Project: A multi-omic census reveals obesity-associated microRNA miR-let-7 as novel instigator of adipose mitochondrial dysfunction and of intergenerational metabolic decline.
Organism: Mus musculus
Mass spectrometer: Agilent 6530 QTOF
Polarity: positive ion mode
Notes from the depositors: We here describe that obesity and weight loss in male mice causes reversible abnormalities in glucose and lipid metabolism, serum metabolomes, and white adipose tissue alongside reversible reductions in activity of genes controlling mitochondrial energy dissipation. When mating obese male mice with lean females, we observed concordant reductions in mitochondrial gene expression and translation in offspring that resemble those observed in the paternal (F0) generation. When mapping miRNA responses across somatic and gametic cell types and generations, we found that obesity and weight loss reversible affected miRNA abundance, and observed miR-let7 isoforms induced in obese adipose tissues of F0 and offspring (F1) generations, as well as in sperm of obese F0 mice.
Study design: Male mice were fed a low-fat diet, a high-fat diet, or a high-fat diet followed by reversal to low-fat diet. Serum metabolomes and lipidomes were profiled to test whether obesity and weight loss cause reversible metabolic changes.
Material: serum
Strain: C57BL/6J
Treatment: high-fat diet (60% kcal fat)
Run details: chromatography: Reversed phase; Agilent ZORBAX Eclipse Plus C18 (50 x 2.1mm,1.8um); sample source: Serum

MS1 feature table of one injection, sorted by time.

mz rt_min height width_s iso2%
263.021 1.90 1.6e3 4 -
184.026 1.90 1.5e3 2 -
366.061 1.90 1.3e3 2 -
147.022 1.90 1.2e3 3 -
142.956 1.90 1.1e3 4 -
217.990 1.90 1.1e3 3 -
277.018 1.90 1.0e3 3 -
243.025 1.90 9.8e2 3 -
164.993 1.90 9.1e2 3 -
413.127 1.90 8.1e2 2 -
282.027 1.90 8.0e2 3 -
128.068 1.90 7.9e2 6 -
241.026 1.90 3.9e3 4 -
145.049 1.90 3.3e3 4 -
172.957 1.90 3.2e3 14 -
189.008 1.90 2.6e3 2 -
275.047 1.90 2.4e3 3 -
43.019 1.90 2.0e3 3 -
359.089 1.90 1.5e3 3 -
185.040 1.90 1.5e3 3 -
204.982 1.90 1.3e3 2 -
253.062 1.90 1.0e3 3 -
105.013 1.90 8.5e2 3 -
198.005 1.90 8.4e2 3 -
282.031 1.90 7.6e2 3 -
133.006 1.90 7.5e2 3 -
124.028 1.90 6.9e2 2 -
98.984 1.91 1.4e3 8 -
224.129 1.91 1.2e3 14 -
69.034 1.91 1.1e3 4 -
307.082 1.91 9.5e2 3 -
419.312 1.91 9.4e2 9 -
139.966 1.91 8.6e2 9 -
61.008 1.91 2.7e3 4 -
72.938 1.91 9.0e2 11 -
147.109 1.92 1.2e3 8 -
225.001 1.92 9.9e2 4 -
221.024 1.92 8.4e2 4 -
175.017 1.92 2.3e3 5 -
135.002 1.92 9.2e2 2 -
203.973 1.92 8.4e2 2 -
110.011 1.92 6.9e2 5 -
290.077 1.93 1.4e3 2 -
223.991 1.93 8.0e2 10 -
175.118 1.94 9.9e2 10 -
158.081 1.94 9.7e2 3 -
203.052 1.94 3.7e3 8 -
440.232 1.95 1.5e3 2 -
317.123 1.95 1.4e3 4 -
301.143 1.95 1.2e3 3 -
288.071 1.95 8.8e2 3 -
329.141 1.95 7.8e2 2 -
87.200 1.95 7.4e2 2 -
397.055 1.95 7.1e2 1 -
418.251 1.95 2.5e3 3 -
448.208 1.95 2.5e3 3 -
216.054 1.95 1.8e3 4 -
549.343 1.95 1.5e3 2 -
440.228 1.95 1.2e3 4 -
363.122 1.95 1.2e3 3 -
219.032 1.95 9.2e2 2 -
333.163 1.95 9.2e2 3 -
353.093 1.96 2.2e3 3 -
432.238 1.96 1.7e3 3 -
221.998 1.96 9.7e2 5 -
285.175 1.96 7.5e2 4 -
232.027 1.96 2.6e3 4 -
224.997 1.96 8.0e2 4 -
167.014 1.96 7.5e2 9 -
223.994 1.97 9.9e2 6 -
504.258 1.97 1.4e3 4 -
349.110 1.97 1.0e3 3 -
165.051 1.98 7.8e2 4 -
251.064 1.99 2.4e3 3 -
252.633 1.99 8.6e2 2 -
428.080 2.00 2.2e3 4 -
113.035 2.00 1.9e3 3 -
156.059 2.00 1.1e3 3 -
142.955 2.00 7.9e2 4 -
314.132 2.01 1.2e3 4 -
99.044 2.01 1.1e3 5 -
110.013 2.01 1.2e3 5 -
117.055 2.01 1.1e3 5 -
317.138 2.01 8.0e2 5 -
251.059 2.02 8.0e2 1 -
234.134 2.02 1.1e3 4 -
61.038 2.02 7.6e2 4 -
162.113 2.02 7.3e2 3 -
223.069 2.03 1.8e3 3 -
178.124 2.03 1.2e3 6 -
174.958 2.03 1.1e3 11 -
174.124 2.03 1.0e3 3 -
142.961 2.04 1.1e3 2 -
223.987 2.04 7.5e2 3 -
101.081 2.04 7.4e2 5 -
158.965 2.04 2.7e3 4 -
195.995 2.04 8.9e2 6 -
186.074 2.05 1.7e3 4 -
196.098 2.05 1.1e3 4 -
329.013 2.06 1.8e3 4 -
